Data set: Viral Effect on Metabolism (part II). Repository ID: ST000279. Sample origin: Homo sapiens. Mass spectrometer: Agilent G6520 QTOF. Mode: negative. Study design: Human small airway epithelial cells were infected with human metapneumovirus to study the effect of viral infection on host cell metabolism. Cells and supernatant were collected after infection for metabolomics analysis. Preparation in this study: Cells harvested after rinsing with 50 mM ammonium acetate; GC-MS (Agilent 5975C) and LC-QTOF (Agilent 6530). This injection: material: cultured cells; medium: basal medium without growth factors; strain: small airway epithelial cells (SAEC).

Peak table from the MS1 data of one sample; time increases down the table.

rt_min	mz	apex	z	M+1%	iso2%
24.49	198.954	1.5e3	-	-	-
24.49	345.013	1.1e3	-	-	-
24.49	116.999	9.4e2	-	-	-
24.49	577.816	7.9e2	-	-	-
24.51	519.847	9.0e2	-	-	-
24.51	202.052	7.6e2	-	-	-
24.53	176.977	8.9e2	-	-	-
24.54	253.070	1.4e3	-	-	-
24.56	475.297	7.9e2	-	-	-
24.56	216.915	7.6e2	-	-	-
24.56	272.880	7.5e2	-	-	-
24.58	260.919	1.3e3	-	-	-
24.58	263.037	1.1e3	-	-	-
24.58	271.079	9.1e2	-	-	-
24.59	609.351	1.2e3	-	-	-
24.59	473.282	9.8e2	-	-	-
24.59	272.885	7.8e2	-	-	-
24.59	276.929	7.5e2	-	-	-
24.63	423.276	1.1e3	-	-	-
24.63	354.854	1.0e3	-	-	-
24.63	565.314	7.5e2	-	-	-
24.63	533.807	7.4e2	-	-	-
24.64	253.066	9.4e2	-	-	-
24.66	459.310	1.5e3	-	-	-
24.66	116.997	1.1e3	-	-	-
24.66	461.295	7.9e2	-	-	-
24.68	536.805	8.5e2	-	-	-
24.68	287.914	8.4e2	-	-	-
24.69	439.874	1.5e3	-	-	-
24.69	171.138	1.1e3	-	-	-
24.69	353.857	7.8e2	-	-	-
24.71	276.221	7.6e2	-	-	-
24.73	168.964	1.3e3	-	-	-
24.73	176.978	1.1e3	-	-	-
24.73	490.802	8.0e2	-	-	-
24.74	270.934	9.2e2	-	-	-
24.76	473.281	1.0e3	-	-	-
24.76	191.020	7.7e2	-	-	-
24.76	357.994	7.6e2	-	-	-
24.78	415.873	1.1e3	-	-	-
24.78	143.107	9.7e2	-	-	-
24.79	288.909	1.7e3	-	-	-
24.79	276.223	8.8e2	-	-	-
24.79	197.037	8.5e2	-	-	-
24.79	272.935	8.2e2	-	-	-
24.81	441.870	9.8e2	-	-	-
24.81	448.265	8.7e2	-	-	-
24.81	374.854	8.4e2	-	-	-
24.81	413.877	8.1e2	-	-	-
24.81	215.038	7.8e2	-	-	-
24.84	202.055	8.6e2	-	-	-
24.86	122.967	1.4e3	-	-	-
24.86	500.838	1.3e3	-	-	-
24.88	312.902	1.3e3	-	-	-
24.88	253.070	1.1e3	-	-	-
24.88	430.837	1.0e3	-	-	-
24.88	494.938	9.0e2	-	-	-
24.89	205.052	8.9e2	-	-	-
24.89	286.049	7.9e2	-	-	-
24.89	458.831	7.7e2	-	-	-
24.89	489.283	7.4e2	-	-	-
24.91	463.290	9.9e2	-	-	-
24.91	272.931	8.2e2	-	-	-
24.91	519.844	7.8e2	-	-	-
24.93	263.038	1.1e3	-	-	-
24.94	461.289	1.0e3	-	-	-
24.94	353.852	8.1e2	-	-	-
24.96	354.854	1.0e3	-	-	-
24.96	202.053	8.3e2	-	-	-
24.96	272.880	7.8e2	-	-	-
24.96	594.774	7.4e2	-	-	-
24.98	112.985	1.0e3	-	-	-
24.99	122.970	9.0e2	-	-	-
25.01	253.066	1.1e3	-	-	-
25.01	216.920	8.6e2	-	-	-
25.01	519.847	8.0e2	-	-	-
25.01	391.244	7.7e2	-	-	-
25.03	473.844	1.6e3	-	-	-
25.03	271.027	1.4e3	-	-	-
25.03	435.285	1.1e3	-	-	-
25.03	450.310	7.5e2	-	-	-
25.04	197.038	1.1e3	-	-	-
25.04	448.268	9.9e2	-	-	-
25.04	195.939	7.6e2	-	-	-
25.04	291.100	7.5e2	-	-	-
25.06	415.874	9.4e2	-	-	-
25.06	364.237	9.3e2	-	-	-
25.06	175.954	7.7e2	-	-	-
25.06	304.169	7.5e2	-	-	-
25.09	196.905	1.5e3	-	-	-
25.09	234.049	8.3e2	-	-	-
25.11	476.839	1.6e3	-	-	-
25.11	176.978	8.0e2	-	-	-
25.11	371.863	7.9e2	-	-	-
25.14	354.859	8.8e2	-	-	-
25.14	413.875	7.9e2	-	-	-
25.16	255.023	1.0e3	-	-	-
25.16	314.877	9.1e2	-	-	-
25.16	188.937	8.1e2	-	-	-
25.18	272.884	8.1e2	-	-	-
25.18	461.286	7.6e2	-	-	-
25.21	235.181	8.6e2	-	-	-
25.24	260.919	1.4e3	-	-	-
25.24	195.033	1.1e3	-	-	-
25.24	263.038	1.0e3	-	-	-
25.26	1041.036	1.5e3	-	-	-
25.26	1034.990	1.5e3	-	-	-
25.26	337.234	1.2e3	-	-	-
25.26	450.315	9.1e2	-	-	-
25.26	286.049	9.0e2	-	-	-
25.26	599.377	8.3e2	-	-	-
25.26	216.918	8.2e2	-	-	-
25.26	276.224	7.8e2	-	-	-
25.26	487.282	7.7e2	-	-	-
25.28	476.332	1.2e3	-	-	-
25.28	254.956	8.9e2	-	-	-
25.29	434.970	1.4e3	-	-	-
25.29	347.210	7.6e2	-	-	-
25.29	374.853	7.5e2	-	-	-
25.31	272.934	1.0e3	-	-	-
25.31	457.827	7.7e2	-	-	-
25.33	391.244	7.4e2	-	-	-
25.36	196.907	1.2e3	-	-	-
25.38	197.036	9.6e2	-	-	-
25.38	442.868	8.2e2	-	-	-
25.39	457.830	9.6e2	-	-	-
25.39	450.315	9.1e2	-	-	-
25.41	552.817	1.0e3	-	-	-
25.41	276.930	8.4e2	-	-	-
25.41	415.871	8.3e2	-	-	-
25.43	202.054	9.7e2	-	-	-
25.44	311.902	1.1e3	-	-	-
25.46	275.105	1.1e3	-	-	-
25.46	475.300	8.3e2	-	-	-
25.49	430.837	1.2e3	-	-	-
25.49	216.918	8.2e2	-	-	-
25.49	325.024	7.5e2	-	-	-
25.51	196.990	1.1e3	-	-	-
25.51	583.332	8.1e2	-	-	-
25.51	364.238	7.4e2	-	-	-
25.53	196.993	8.2e2	-	-	-
25.54	345.013	1.2e3	-	-	-
25.56	287.913	7.6e2	-	-	-
25.58	281.245	7.6e2	-	-	-
25.59	255.024	1.1e3	-	-	-
25.59	418.252	7.6e2	-	-	-
25.61	476.839	1.5e3	-	-	-
25.61	254.905	1.5e3	-	-	-
25.61	500.838	1.0e3	-	-	-
25.61	291.099	7.6e2	-	-	-
25.63	1062.018	9.6e2	-	-	-
25.63	272.882	9.2e2	-	-	-
25.64	263.038	1.2e3	-	-	-
25.64	205.054	9.6e2	-	-	-
25.66	116.998	1.2e3	-	-	-
25.66	371.867	8.0e2	-	-	-
25.68	260.919	1.5e3	-	-	-
25.68	461.289	1.1e3	-	-	-
25.68	473.279	1.0e3	-	-	-
25.68	337.234	9.9e2	-	-	-
25.68	605.997	9.7e2	-	-	-
25.68	325.020	7.4e2	-	-	-
25.69	122.968	1.4e3	-	-	-
25.69	423.275	1.0e3	-	-	-
25.69	463.282	8.5e2	-	-	-
25.69	490.802	7.9e2	-	-	-
25.71	450.315	1.1e3	-	-	-
25.73	143.108	9.5e2	-	-	-
25.73	442.868	8.3e2	-	-	-
25.73	168.965	7.7e2	-	-	-
25.74	253.217	1.5e3	-	-	-
25.74	281.246	1.4e3	-	-	-
25.74	1177.237	1.3e3	-	-	-
25.74	155.060	1.2e3	-	-	-
25.74	365.255	1.1e3	-	-	-
25.74	119.136	1.0e3	-	-	-
25.74	241.217	9.2e2	-	-	-
25.74	314.877	9.2e2	-	-	-
25.74	997.020	7.5e2	-	-	-
25.76	197.033	7.4e2	-	-	-
25.78	372.867	7.4e2	-	-	-
25.79	94.981	1.1e3	-	-	-
25.79	312.904	1.0e3	-	-	-
25.81	552.816	9.9e2	-	-	-
25.81	448.985	8.6e2	-	-	-
25.83	275.105	1.0e3	-	-	-
25.84	216.920	9.2e2	-	-	-
25.84	416.877	8.0e2	-	-	-
25.86	195.033	1.0e3	-	-	-
25.86	536.806	8.6e2	-	-	-
25.86	167.022	8.5e2	-	-	-
25.86	176.975	8.4e2	-	-	-
25.89	599.376	1.0e3	-	-	-
25.91	209.067	1.4e3	-	-	-
25.93	205.053	8.9e2	-	-	-
25.93	463.287	7.5e2	-	-	-
25.94	475.299	8.5e2	-	-	-
25.94	271.076	7.6e2	-	-	-
25.96	196.904	1.4e3	-	-	-
25.96	908.054	7.4e2	-	-	-
25.99	260.922	1.0e3	-	-	-
25.99	297.030	8.9e2	-	-	-
25.99	314.880	8.6e2	-	-	-
26.01	441.868	7.8e2	-	-	-
26.01	706.993	7.8e2	-	-	-
26.03	98.952	1.6e3	-	-	-
26.03	270.931	9.9e2	-	-	-
26.03	374.854	8.7e2	-	-	-
26.03	304.171	8.1e2	-	-	-
26.03	339.896	7.8e2	-	-	-
26.04	417.272	8.2e2	-	-	-
26.06	434.970	1.3e3	-	-	-
26.06	457.830	9.6e2	-	-	-
26.08	114.926	1.3e3	-	-	-
26.08	355.996	7.5e2	-	-	-
26.09	297.026	7.5e2	-	-	-
26.11	196.908	1.5e3	-	-	-
26.13	312.900	1.4e3	-	-	-
26.13	254.024	8.1e2	-	-	-
26.14	204.913	8.7e2	-	-	-
26.16	192.069	1.0e3	-	-	-
26.16	476.336	1.0e3	-	-	-
26.18	500.837	8.7e2	-	-	-
26.19	364.889	1.4e3	-	-	-
26.19	165.136	1.1e3	-	-	-
26.21	318.261	1.0e3	-	-	-
26.23	473.276	9.6e2	-	-	-
26.26	271.081	9.2e2	-	-	-
26.26	354.858	8.4e2	-	-	-
26.28	430.830	1.1e3	1	38	-
26.28	390.963	9.0e2	-	-	-
26.28	337.233	8.1e2	-	-	-
26.29	366.886	7.9e2	-	-	-
26.31	291.100	7.6e2	-	-	-
26.31	409.276	7.4e2	-	-	-
26.33	354.854	8.9e2	-	-	-
26.33	605.997	8.9e2	-	-	-
26.34	448.268	8.1e2	-	-	-
26.34	908.052	7.5e2	-	-	-
26.36	371.868	7.9e2	-	-	-
26.38	254.907	1.4e3	-	-	-
26.38	439.875	1.3e3	-	-	-
26.38	448.988	1.1e3	-	-	-
26.38	254.954	8.7e2	-	-	-
26.39	196.904	1.7e3	-	-	-
26.39	535.810	8.2e2	-	-	-
26.41	345.012	1.4e3	1	28	-
26.41	473.285	1.2e3	-	-	-
26.41	460.307	7.8e2	-	-	-
26.41	327.014	7.4e2	-	-	-
26.43	500.833	1.0e3	1	41	-
26.44	311.901	1.2e3	-	-	-
26.48	165.136	1.2e3	-	-	-
26.48	176.975	8.9e2	-	-	-
26.48	272.883	8.2e2	-	-	-
26.48	276.930	7.8e2	-	-	-
26.48	225.077	7.5e2	-	-	-
26.49	781.469	9.3e2	-	-	-
26.49	379.908	8.7e2	-	-	-
26.51	423.275	1.4e3	-	-	-
26.51	337.230	9.1e2	-	-	-
26.51	254.959	8.2e2	-	-	-
26.51	270.933	8.0e2	-	-	-
26.52	198.955	1.5e3	-	-	-
26.54	783.442	1.2e3	-	-	-
26.54	499.270	1.1e3	-	-	-
26.56	380.902	1.4e3	-	-	-
26.56	271.077	1.0e3	-	-	-
26.56	287.910	8.3e2	-	-	-
26.56	442.865	7.7e2	-	-	-
26.57	374.856	7.5e2	-	-	-
26.59	380.904	1.1e3	-	-	-
26.59	341.029	1.0e3	-	-	-
26.59	261.127	8.7e2	-	-	-
26.61	304.168	1.4e3	-	-	-
26.61	202.053	8.9e2	-	-	-
26.61	402.995	7.4e2	-	-	-
26.62	176.930	1.4e3	-	-	-
26.62	168.964	1.3e3	-	-	-
26.62	274.050	8.2e2	-	-	-
26.64	431.269	9.1e2	-	-	-
26.66	327.014	1.3e3	-	-	-
26.66	291.215	9.2e2	-	-	-
26.66	369.106	7.4e2	-	-	-
26.67	284.266	1.3e3	-	-	-
26.67	307.016	9.0e2	-	-	-
26.67	548.296	7.6e2	-	-	-
26.69	499.276	1.6e3	-	-	-
26.69	490.302	1.2e3	-	-	-
26.69	256.961	8.2e2	-	-	-
26.69	627.355	7.8e2	-	-	-
26.71	345.015	1.5e3	-	-	-
26.71	436.282	1.3e3	-	-	-
26.71	600.372	1.1e3	-	-	-
26.71	502.347	1.0e3	-	-	-
26.71	650.418	9.8e2	-	-	-
26.71	134.975	9.6e2	-	-	-
26.71	533.251	7.7e2	-	-	-
26.71	931.533	7.6e2	-	-	-
26.72	773.467	9.3e2	1	64	-
26.72	430.250	8.1e2	-	-	-
26.74	566.314	1.3e3	-	-	-
26.74	474.278	1.2e3	-	-	-
26.74	756.457	9.9e2	-	-	-
26.74	627.367	9.2e2	-	-	-
26.74	361.191	8.8e2	-	-	-
26.76	232.179	1.3e3	-	-	-
26.76	389.264	1.1e3	-	-	-
26.76	375.181	8.3e2	-	-	-
26.76	649.339	7.7e2	-	-	-
26.76	299.218	7.4e2	-	-	-
26.77	178.984	1.0e3	-	-	-
26.77	321.199	1.0e3	-	-	-
26.77	366.230	7.8e2	-	-	-
26.79	625.395	1.5e3	-	-	-
26.79	775.432	1.4e3	1	50	-
26.79	406.248	1.4e3	-	-	-
26.79	451.308	1.2e3	-	-	-
26.79	232.177	1.2e3	-	-	-
26.79	207.200	1.1e3	-	-	-
26.79	637.353	1.0e3	-	-	-
26.79	571.246	8.8e2	-	-	-
26.79	325.181	7.6e2	-	-	-
26.81	563.354	1.3e3	-	-	-
26.81	337.234	1.3e3	-	-	-
26.81	287.223	1.1e3	-	-	-
26.81	623.352	1.0e3	-	-	-
26.81	350.111	1.0e3	-	-	-
26.81	270.879	9.9e2	-	-	-
26.81	235.112	9.5e2	-	-	-
26.81	785.408	9.0e2	-	-	-
26.81	513.280	8.5e2	-	-	-
26.81	157.031	8.4e2	-	-	-
26.81	270.934	8.1e2	-	-	-
26.82	286.049	1.4e3	-	-	-
26.82	389.270	1.2e3	-	-	-
26.82	155.061	1.2e3	-	-	-
26.82	513.285	1.1e3	-	-	-
26.82	564.348	9.6e2	-	-	-
26.82	699.425	9.3e2	-	-	-
26.82	759.398	8.9e2	-	-	-
26.82	424.277	8.8e2	-	-	-
26.82	481.306	8.7e2	-	-	-
26.82	574.311	8.7e2	-	-	-
26.82	268.156	8.6e2	-	-	-
26.82	344.277	7.9e2	-	-	-
26.82	488.963	7.9e2	-	-	-
26.82	588.333	7.4e2	-	-	-
26.84	601.347	1.2e3	-	-	-
26.84	492.326	1.2e3	-	-	-
26.84	356.993	1.1e3	-	-	-
26.84	548.290	9.9e2	-	-	-
26.84	517.283	9.6e2	-	-	-
26.84	470.259	9.5e2	-	-	-
26.84	652.385	9.5e2	-	-	-
26.84	225.077	8.5e2	-	-	-
26.84	539.312	8.3e2	-	-	-
26.84	523.286	7.5e2	-	-	-
26.86	490.299	1.5e3	-	-	-
26.86	345.091	1.2e3	-	-	-
26.86	471.273	1.0e3	-	-	-
26.86	649.347	8.7e2	-	-	-
26.86	479.295	7.9e2	-	-	-
26.86	424.269	7.9e2	-	-	-
26.86	334.145	7.9e2	-	-	-
26.87	301.235	1.6e3	-	-	-
26.87	499.283	1.5e3	-	-	-
26.87	460.306	1.5e3	-	-	-
26.87	291.102	1.5e3	-	-	-
26.87	420.260	1.3e3	-	-	-
26.87	262.077	1.2e3	-	-	-
26.87	635.363	1.2e3	1	57	-
26.87	392.242	1.2e3	-	-	-
26.87	495.282	1.2e3	-	-	-
26.87	627.360	1.1e3	1	50	-
26.87	270.881	9.5e2	-	-	-
26.87	665.331	9.2e2	1	69	-
26.87	522.296	8.0e2	-	-	-
26.89	404.233	1.5e3	-	-	-
26.89	199.170	1.4e3	-	-	-
26.89	663.347	1.1e3	-	-	-
26.89	217.101	9.7e2	-	-	-
26.89	500.280	9.3e2	-	-	-
26.89	130.993	9.0e2	-	-	-
26.89	425.281	8.4e2	-	-	-
26.89	211.064	8.3e2	-	-	-
26.89	556.323	7.4e2	-	-	-
26.91	345.087	1.5e3	-	-	-
26.91	171.137	1.5e3	-	-	-
26.91	255.021	1.3e3	-	-	-
26.91	593.337	1.2e3	-	-	-
26.91	611.343	1.0e3	-	-	-
26.91	491.288	9.9e2	-	-	-
26.91	537.332	8.7e2	-	-	-
26.91	338.900	8.5e2	-	-	-
26.91	257.235	8.4e2	-	-	-
26.91	758.421	7.5e2	-	-	-
26.92	497.284	1.6e3	-	-	-
26.92	490.309	1.4e3	-	-	-
26.92	603.347	1.0e3	-	-	-
